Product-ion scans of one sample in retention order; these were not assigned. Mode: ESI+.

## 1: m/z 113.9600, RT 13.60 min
mz,intensity
55.9349,5
62.0242,5
71.0294,100
71.9296,6
72.0810,3
72.9374,21
73.0763,3
80.0346,23
90.0008,26
90.9477,8
91.0009,24
91.9997,3
96.0807,3
99.0061,11
100.0059,10
100.0244,3

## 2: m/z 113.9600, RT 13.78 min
mz,intensity
55.9349,6
62.0243,2
71.0294,100
71.9297,9
72.0811,4
72.9375,23
80.0346,30
90.0009,26
90.9477,11
91.0008,26
91.9998,2
96.0810,2
99.0061,16
100.0058,11
100.0242,4
113.9637,2

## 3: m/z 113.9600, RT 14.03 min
mz,intensity
55.9350,6
62.0242,4
71.0294,100
71.9295,7
72.0811,4
72.9375,23
80.0346,21
90.0009,29
90.9480,10
91.0009,26
91.9998,3
96.0807,3
99.0061,15
100.0058,11
113.9635,3

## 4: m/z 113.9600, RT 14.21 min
mz,intensity
55.9350,4
59.0608,3
62.0242,6
71.0294,100
71.9296,7
72.9374,22
80.0346,19
90.0008,29
90.9478,9
91.0009,25
99.0062,16
100.0060,13
100.0245,6
113.9637,3

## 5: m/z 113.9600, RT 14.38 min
mz,intensity
55.9349,4
62.0242,6
71.0294,100
71.9296,7
72.9374,23
80.0346,22
90.0008,27
90.9479,8
91.0008,26
91.9996,5
96.0808,4
99.0060,18
100.0060,9
100.0245,5

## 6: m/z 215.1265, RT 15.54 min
mz,intensity
74.0967,6
84.9597,9
90.9478,8
97.8774,6
124.9659,6
149.9608,26
150.9684,6
151.9403,12
155.9747,7
157.0268,12
172.9776,7
183.8021,6
215.1260,100

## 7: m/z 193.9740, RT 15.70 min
mz,intensity
58.0656,29
107.0491,5
135.0441,100
148.9773,3

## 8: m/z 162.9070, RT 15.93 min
mz,intensity
56.0719,18
80.9451,18
84.9598,75
87.9554,15
105.0337,81
113.9639,18
117.9799,22
121.0165,35
139.0268,56
139.9823,100

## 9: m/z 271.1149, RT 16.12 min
mz,intensity
57.0703,6
90.0153,6
241.0445,6
271.1154,100

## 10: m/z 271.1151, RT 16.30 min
mz,intensity
122.9501,6
230.1417,7
271.1149,100

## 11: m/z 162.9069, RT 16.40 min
mz,intensity
84.9600,99
91.0767,18
105.0334,38
116.9659,18
121.0165,30
122.0463,22
132.8703,19
139.0269,43
139.9821,100

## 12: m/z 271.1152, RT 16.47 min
mz,intensity
84.9596,5
109.1008,5
124.0875,6
172.1420,5
179.1501,5
230.1408,8
271.1152,100

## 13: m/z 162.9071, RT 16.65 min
mz,intensity
84.9602,25
92.0901,18
105.0341,100
113.9641,32
121.0167,38
122.0715,27
139.0272,82
139.9829,38

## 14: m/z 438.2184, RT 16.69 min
mz,intensity
55.9350,25
71.9295,14
72.9373,24
73.9452,6
89.0598,6
90.9479,29
113.9639,60
113.9763,14
128.9630,9
129.9715,19
131.9751,18
131.9867,14
133.9662,11
141.9588,92
142.0079,11
151.9766,16
159.9692,100
185.9979,6
188.0132,12
266.1697,11
310.1579,56
342.1502,10

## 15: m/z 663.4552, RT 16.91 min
mz,intensity
57.0703,12
125.9956,5
149.0740,6
169.2061,5
257.1830,6
294.1064,7
327.0791,40
379.8925,6
383.1418,49
439.2037,63
495.2651,100
496.2690,8
551.3332,44

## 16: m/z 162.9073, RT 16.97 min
mz,intensity
84.9596,30
105.0335,100
113.9635,37
121.0166,46
132.9659,19
139.0266,84
139.9820,44

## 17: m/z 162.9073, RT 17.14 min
mz,intensity
56.0015,15
84.9597,27
105.0337,100
113.9638,27
121.0162,42
139.0273,40
139.9821,34

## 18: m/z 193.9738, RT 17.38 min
mz,intensity
58.0656,33
107.0490,4
135.0441,100
148.9774,2

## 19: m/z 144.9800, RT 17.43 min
mz,intensity
59.0609,3
62.9295,16
84.9599,2
85.0398,6
103.9556,10
116.9720,3
118.9675,3
121.9663,100
144.9823,3

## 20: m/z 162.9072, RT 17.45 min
mz,intensity
105.0341,100
121.0167,82
122.0722,23
139.0272,88
139.9824,33

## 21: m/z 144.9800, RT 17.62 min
mz,intensity
59.0609,2
62.9295,17
85.0398,6
103.9556,10
116.9721,3
121.9663,100
144.9823,5

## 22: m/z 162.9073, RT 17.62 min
mz,intensity
69.9415,25
84.9599,47
90.9765,24
105.0338,100
113.9641,44
121.0159,54
122.0710,32
139.0269,98
139.9815,28

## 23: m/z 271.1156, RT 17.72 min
mz,intensity
57.0705,5
85.0902,4
124.0875,4
230.1407,5
271.1151,100

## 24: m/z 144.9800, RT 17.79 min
mz,intensity
59.0609,2
62.9295,16
85.0398,5
103.9556,11
116.9719,3
121.9663,100
144.9823,4

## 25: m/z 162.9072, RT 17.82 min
mz,intensity
62.0411,14
90.9767,40
92.0881,17
105.0338,100
113.9636,21
117.9796,24
121.0164,39
122.0719,21
139.0269,42

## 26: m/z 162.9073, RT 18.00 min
mz,intensity
61.0216,18
90.9767,33
102.9894,19
105.0333,100
113.9635,26
114.1481,24
121.0161,38
122.0712,33
139.0265,55

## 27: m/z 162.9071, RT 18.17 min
mz,intensity
70.0695,17
90.9765,24
105.0336,100
121.0163,73
139.0271,31

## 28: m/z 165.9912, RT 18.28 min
mz,intensity
81.0424,4
83.0606,8
84.0444,3
84.9598,92
102.9704,18
107.0605,10
115.9643,10
116.9719,4
120.9810,7
124.0871,100
125.0710,10
125.0821,12
125.9860,2
133.9744,4
143.9973,5
148.0869,14
149.0710,3

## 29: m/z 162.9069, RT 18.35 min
mz,intensity
90.9767,26
105.0336,89
112.9671,23
113.9639,29
116.9726,26
121.0165,100
122.0716,21
139.0269,90

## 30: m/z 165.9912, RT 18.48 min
mz,intensity
81.0425,4
83.0606,8
84.0448,4
84.9599,65
102.9703,12
107.0603,9
115.9642,12
116.9718,3
120.9809,5
124.0871,100
125.0711,8
125.0822,12
133.9751,3
143.9969,4
148.0868,14
149.0707,3

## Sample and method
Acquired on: Q-Exactive plus
Preparation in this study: Standard mixtures injected at 5 or 25 uL on Q-Exactive Plus; MS1 resolution 17K or 35K; data-dependent MS2 TOP4 or TOP8.
Material: NIST standard mixture
Dose: 0.01 relative concentration
Run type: standard
Method: MS1 resolution 17K, TOP4
Project: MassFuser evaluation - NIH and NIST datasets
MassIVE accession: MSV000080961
